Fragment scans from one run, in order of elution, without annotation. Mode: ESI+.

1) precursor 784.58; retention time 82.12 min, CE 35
785.03 100

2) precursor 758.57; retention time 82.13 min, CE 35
495.92 86
501.96 100

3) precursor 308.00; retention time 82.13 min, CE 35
289.78 100
290.86 93

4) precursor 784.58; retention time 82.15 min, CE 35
783.98 100

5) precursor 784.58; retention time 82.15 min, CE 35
784.98 100

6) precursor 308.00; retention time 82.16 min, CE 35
266.80 64
279.79 45
290.93 100

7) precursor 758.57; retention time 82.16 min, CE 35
497.10 16
502.08 26
758.85 100

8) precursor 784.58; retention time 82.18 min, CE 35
501.95 95
503.99 100

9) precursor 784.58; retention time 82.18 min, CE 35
784.99 100

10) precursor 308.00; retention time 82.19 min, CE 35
307.53 100

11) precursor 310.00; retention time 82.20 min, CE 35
281.92 100

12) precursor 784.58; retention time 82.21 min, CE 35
784.04 100

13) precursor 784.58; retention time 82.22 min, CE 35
784.96 100

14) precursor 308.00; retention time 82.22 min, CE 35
272.22 100
279.77 15
280.70 80
289.26 32

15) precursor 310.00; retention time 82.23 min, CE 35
215.78 53
251.86 25
268.92 14
281.75 100
289.34 74
291.82 18

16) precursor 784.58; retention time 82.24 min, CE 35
783.98 100
784.82 2

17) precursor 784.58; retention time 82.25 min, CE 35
785.01 100

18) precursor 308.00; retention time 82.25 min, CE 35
272.10 43
280.79 63
290.36 100

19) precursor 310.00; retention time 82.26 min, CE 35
196.96 12
278.91 73
288.82 100
292.95 82

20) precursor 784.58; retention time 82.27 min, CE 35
502.23 100

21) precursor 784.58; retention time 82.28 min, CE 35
784.99 100

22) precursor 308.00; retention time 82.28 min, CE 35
249.89 53
287.25 100
289.83 13

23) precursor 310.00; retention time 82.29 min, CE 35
281.83 70
291.72 18
292.94 100
298.04 61

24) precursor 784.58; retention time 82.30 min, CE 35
784.00 100
784.96 2

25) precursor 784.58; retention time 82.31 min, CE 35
784.99 100

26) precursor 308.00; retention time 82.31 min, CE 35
244.74 89
279.82 100
287.12 45
289.88 21
305.91 27

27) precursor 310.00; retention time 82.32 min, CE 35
268.73 97
279.79 100
283.04 62
291.76 55

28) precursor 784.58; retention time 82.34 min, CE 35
784.00 100
785.02 1

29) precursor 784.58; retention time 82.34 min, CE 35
502.90 100
630.08 89

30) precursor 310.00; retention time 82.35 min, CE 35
268.71 36
281.82 54
292.91 23
297.98 100

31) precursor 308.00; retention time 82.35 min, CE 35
265.33 8
280.34 16
289.78 91
291.00 64
299.21 100

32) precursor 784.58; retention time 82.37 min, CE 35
783.99 100
785.05 2

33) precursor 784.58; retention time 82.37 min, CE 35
785.03 100

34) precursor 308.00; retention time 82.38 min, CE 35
243.79 100
280.83 36
287.82 85
290.69 67

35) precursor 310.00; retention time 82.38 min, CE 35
183.00 100

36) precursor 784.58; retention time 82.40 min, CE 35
522.15 100

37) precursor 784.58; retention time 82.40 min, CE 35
785.00 100

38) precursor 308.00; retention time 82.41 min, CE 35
266.16 20
279.93 88
280.80 26
290.97 11
296.29 100
299.01 24

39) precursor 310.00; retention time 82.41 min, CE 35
249.75 57
291.90 100
292.79 33

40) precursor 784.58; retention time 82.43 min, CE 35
501.99 100

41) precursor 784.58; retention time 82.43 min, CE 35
784.96 100

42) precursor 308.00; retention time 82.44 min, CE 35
272.22 9
281.72 44
287.17 100

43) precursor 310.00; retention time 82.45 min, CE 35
281.94 17
300.96 100

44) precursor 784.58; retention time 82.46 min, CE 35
784.03 100
785.03 2

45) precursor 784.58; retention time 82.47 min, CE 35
785.01 100

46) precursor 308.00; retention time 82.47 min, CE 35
280.75 100
290.74 59

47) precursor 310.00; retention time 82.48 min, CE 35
282.82 23
292.85 100

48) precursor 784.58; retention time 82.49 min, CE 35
784.02 100
785.07 2

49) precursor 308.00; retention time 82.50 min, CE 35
266.73 100

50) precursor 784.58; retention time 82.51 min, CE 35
504.92 100

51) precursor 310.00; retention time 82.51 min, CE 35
267.72 71
268.90 29
281.74 100
282.91 18
291.19 21
291.82 15

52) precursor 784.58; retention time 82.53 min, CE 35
504.09 100

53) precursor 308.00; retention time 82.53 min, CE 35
278.00 100
279.78 38
288.95 41

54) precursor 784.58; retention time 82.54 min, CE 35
502.90 100
726.86 95

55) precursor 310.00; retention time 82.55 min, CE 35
267.77 12
276.16 48
288.83 100

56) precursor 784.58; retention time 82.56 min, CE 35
502.17 100

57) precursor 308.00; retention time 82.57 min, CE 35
267.07 79
271.24 32
287.32 97
290.80 100

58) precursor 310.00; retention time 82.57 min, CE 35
289.08 100
292.93 72

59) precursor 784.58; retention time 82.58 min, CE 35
739.11 1
740.22 1
767.05 1
784.98 100

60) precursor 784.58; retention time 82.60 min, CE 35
784.03 100
785.02 5

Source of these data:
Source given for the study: Solanum lycopersicum
MS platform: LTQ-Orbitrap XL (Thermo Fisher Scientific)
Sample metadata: tissue: fruit; organism: Solanum lycopersicum; ecotype: Micro-Tom
Project: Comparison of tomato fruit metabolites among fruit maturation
